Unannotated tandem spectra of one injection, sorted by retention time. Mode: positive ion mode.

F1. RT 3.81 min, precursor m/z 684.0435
    185.1644 14
    186.1616 2
    199.1061 8
    213.1591 15
    217.1173 100
    218.1199 13
    229.1523 2
    244.1264 3
    263.1372 2
    318.1654 6
    327.2029 8
    342.2052 2
    528.3004 2

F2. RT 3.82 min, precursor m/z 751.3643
    197.1270 19
    233.1275 24
    244.1326 23
    261.1194 25
    262.1296 19
    263.1384 100
    326.1687 33
    360.1938 26
    374.1694 20
    392.1862 29
    461.2379 22
    489.2368 82
    588.3128 18
    751.3699 65

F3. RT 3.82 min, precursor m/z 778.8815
    129.1016 9
    206.1325 11
    229.1538 17
    230.1157 11
    244.0920 11
    244.1267 100
    245.1143 12
    246.1200 11
    329.1738 8
    391.2314 8
    415.2177 22
    527.2913 17
    621.8577 9
    751.2697 8

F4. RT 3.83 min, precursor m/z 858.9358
    259.0925 7
    277.0991 8
    292.1612 10
    293.1717 8
    391.2314 9
    435.1763 7
    475.2211 7
    550.1932 9
    647.2479 100
    648.2543 31
    649.2551 7
    729.4337 8
    746.3204 16
    858.9384 60

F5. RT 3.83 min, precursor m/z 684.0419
    183.1469 3
    185.1636 14
    199.1051 6
    213.1574 24
    217.1170 100
    218.1198 11
    228.1346 3
    229.1511 5
    244.1274 3
    263.1359 5
    284.1309 4
    318.1612 12
    319.1642 3
    327.2041 11

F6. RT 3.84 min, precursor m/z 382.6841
    130.0636 22
    130.0824 7
    144.0770 8
    146.0587 21
    159.0917 32
    170.0555 15
    183.1454 12
    188.0696 100
    189.0783 10
    197.1272 7
    205.0968 8
    227.0997 7
    245.0932 13
    332.1196 16

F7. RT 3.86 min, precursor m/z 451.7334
    120.0791 70
    167.0821 17
    183.1465 21
    184.1061 21
    195.0746 16
    207.1095 45
    212.0998 43
    229.1535 100
    230.1134 17
    230.1558 22
    235.1006 22
    332.1148 25
    350.1348 67
    435.2206 23

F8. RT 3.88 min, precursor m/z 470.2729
    127.0883 7
    155.0823 13
    183.1468 5
    217.1361 3
    229.1535 100
    230.1567 9
    254.1490 3
    342.6993 3
    356.1948 3
    390.7240 3
    410.2525 10
    439.2762 3
    467.2702 3
    468.2681 3

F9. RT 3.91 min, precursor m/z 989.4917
    212.1007 16
    229.1537 17
    230.1590 5
    244.1248 5
    437.1646 7
    440.2507 100
    441.2495 27
    532.2349 5
    550.2463 11
    551.2489 4
    761.3589 4
    762.3552 5
    972.4575 5
    989.4940 25

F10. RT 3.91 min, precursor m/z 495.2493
    120.0786 24
    201.1194 7
    207.1110 100
    208.1182 13
    212.1049 24
    215.1023 8
    229.1531 76
    230.1617 12
    235.1061 16
    309.1444 10
    419.1584 8
    437.1664 9
    438.1762 6
    440.2505 13

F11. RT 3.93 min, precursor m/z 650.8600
    136.0751 2
    197.1254 3
    213.0869 5
    229.1544 16
    230.1104 30
    231.0954 100
    232.0996 10
    233.1022 6
    263.1335 3
    292.1653 7
    327.1314 5
    330.1636 4
    356.2208 2
    391.2289 4

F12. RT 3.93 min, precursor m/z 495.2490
    120.0801 9
    167.0811 8
    183.1499 5
    184.1070 5
    207.1120 100
    208.1135 19
    212.1038 23
    229.1526 86
    230.1563 13
    235.1070 35
    309.1439 9
    419.1555 11
    437.1646 18
    440.2400 5

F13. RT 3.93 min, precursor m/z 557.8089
    101.0687 7
    127.0843 12
    136.0736 15
    155.0804 33
    169.1326 9
    197.1265 12
    215.1367 100
    243.1320 12
    249.1537 11
    258.1041 14
    272.1598 38
    385.2446 8
    415.2145 13
    534.2581 7

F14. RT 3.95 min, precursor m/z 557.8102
    136.0764 10
    155.0804 21
    197.1287 9
    215.1369 100
    216.1388 10
    243.1311 9
    249.1581 16
    258.1062 17
    272.1591 57
    367.2319 9
    385.2432 10
    405.2138 14
    415.2209 10
    534.2515 14

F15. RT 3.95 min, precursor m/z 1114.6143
    144.0643 8
    355.1637 11
    382.2101 9
    527.2827 12
    581.3592 43
    698.3826 8
    711.4228 9
    730.3755 9
    731.3701 13
    843.4667 15
    844.4679 8
    901.5063 17
    1084.0918 9
    1114.6140 100

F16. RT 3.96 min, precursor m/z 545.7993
    143.1162 44
    171.1115 20
    204.1324 9
    217.1313 100
    218.1344 11
    227.1001 19
    231.1722 8
    245.1245 45
    246.1328 9
    268.1677 11
    326.1642 15
    351.1978 20
    460.7535 8
    473.2447 9

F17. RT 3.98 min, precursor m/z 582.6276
    86.0954 10
    136.0703 13
    147.0750 15
    157.1339 11
    185.1551 10
    209.0903 16
    213.1562 20
    215.1329 10
    228.1310 13
    229.1534 14
    244.1273 35
    263.1350 100
    264.1399 14
    413.1915 11

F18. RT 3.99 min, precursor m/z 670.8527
    120.0806 8
    136.0736 12
    173.1262 18
    201.1214 55
    217.1318 7
    227.0988 19
    235.1410 7
    263.1369 15
    300.1885 64
    358.1932 100
    359.1985 23
    435.2535 8
    463.2469 10
    634.3272 24

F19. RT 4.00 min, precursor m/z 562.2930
    120.0810 8
    121.0836 5
    166.0858 5
    181.0942 6
    197.1264 11
    229.1534 15
    230.1072 6
    244.1240 13
    263.1364 100
    264.1396 20
    326.1678 8
    389.2142 7
    536.2799 7
    562.2892 5

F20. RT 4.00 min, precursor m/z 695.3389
    169.1312 31
    197.1269 25
    212.0988 23
    213.1232 18
    217.1345 34
    227.1024 58
    245.1255 55
    263.1343 22
    326.1657 33
    374.1694 100
    375.1704 20
    445.2357 40
    473.2412 64
    695.3397 64

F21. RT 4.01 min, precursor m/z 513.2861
    120.0805 8
    148.0578 5
    171.1461 28
    172.1461 7
    199.1429 13
    209.0911 6
    217.1297 18
    227.1018 8
    245.1111 100
    246.1143 11
    342.1825 6
    358.2040 7
    455.2637 13
    472.2907 6

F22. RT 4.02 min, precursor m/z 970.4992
    256.1451 11
    327.1995 19
    399.1624 12
    400.1718 12
    513.2022 10
    528.2292 10
    610.3279 13
    644.3028 98
    645.3015 26
    725.3616 18
    758.3532 19
    759.3482 10
    853.4310 11
    970.4987 100

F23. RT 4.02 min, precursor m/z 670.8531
    120.0817 11
    173.1262 16
    201.1220 95
    202.1221 10
    227.1023 16
    229.1534 10
    245.1246 13
    300.1896 100
    301.1926 27
    358.1931 66
    359.1978 16
    463.2511 19
    521.2611 12
    634.3234 16

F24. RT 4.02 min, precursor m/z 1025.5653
    136.0827 11
    204.0936 10
    215.1391 10
    245.1118 14
    355.1683 8
    373.1665 8
    583.3273 14
    584.3114 9
    781.4570 28
    782.4654 21
    827.4326 66
    828.4329 31
    1023.4551 8
    1025.5607 100

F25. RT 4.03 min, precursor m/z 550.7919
    120.0797 10
    136.0732 10
    148.0548 6
    155.0794 14
    185.1619 6
    213.0833 15
    217.1290 12
    230.1106 100
    231.1102 13
    235.1423 16
    252.1319 7
    337.2208 23
    365.2163 18
    366.2215 11

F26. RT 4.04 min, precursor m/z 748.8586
    166.0848 8
    185.0905 4
    196.0603 12
    213.1225 6
    245.1312 3
    259.0753 6
    263.1375 100
    264.1403 19
    265.1480 4
    277.0832 26
    374.1701 4
    392.1789 7
    521.2020 4
    748.8500 5

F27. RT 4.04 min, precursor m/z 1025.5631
    245.1126 5
    342.1779 8
    373.1710 10
    374.1702 5
    583.3264 20
    584.3199 8
    653.4007 10
    781.4537 40
    782.4604 20
    783.4524 5
    827.4251 77
    828.4296 31
    829.4382 12
    1025.5638 100

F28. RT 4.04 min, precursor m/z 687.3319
    212.1021 14
    213.1201 9
    217.0791 15
    229.1526 100
    230.1119 6
    230.1541 10
    231.1564 4
    244.1239 6
    288.1166 12
    309.1439 4
    343.1941 8
    440.2499 27
    441.2458 8
    647.3073 5

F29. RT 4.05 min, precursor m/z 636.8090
    159.0780 5
    183.1481 6
    187.0645 7
    212.1023 19
    213.1082 4
    229.1537 100
    230.1564 13
    314.1503 4
    343.1927 5
    353.1403 6
    423.2112 4
    440.2466 25
    441.2498 9
    534.2169 8

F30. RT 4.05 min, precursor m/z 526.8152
    86.0939 4
    110.0705 5
    171.1097 4
    171.1485 5
    187.1065 41
    188.1066 7
    215.0993 11
    229.1514 100
    230.1582 11
    231.1575 4
    425.2028 4
    461.7702 4
    494.2306 7
    523.3321 5

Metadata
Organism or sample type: Mus musculus
Acquired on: maXis
Study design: Fecal cultures were incubated with microbially conjugated bile acids (amino acid conjugates of Gly, Ile, Leu, Phe, Tyr) at three concentrations. Blanks, extraction blanks, no-sample wells and unexposed fecal samples serve as controls.
Preparation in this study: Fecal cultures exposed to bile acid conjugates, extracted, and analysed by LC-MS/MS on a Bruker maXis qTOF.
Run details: material: fecal culture; method: LC-MS maXis; treatment: Tyr-conjugated bile acid; dose: 5 uM
Data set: Fecul Cultures with Microbially Conjugated Bile Acids
Repository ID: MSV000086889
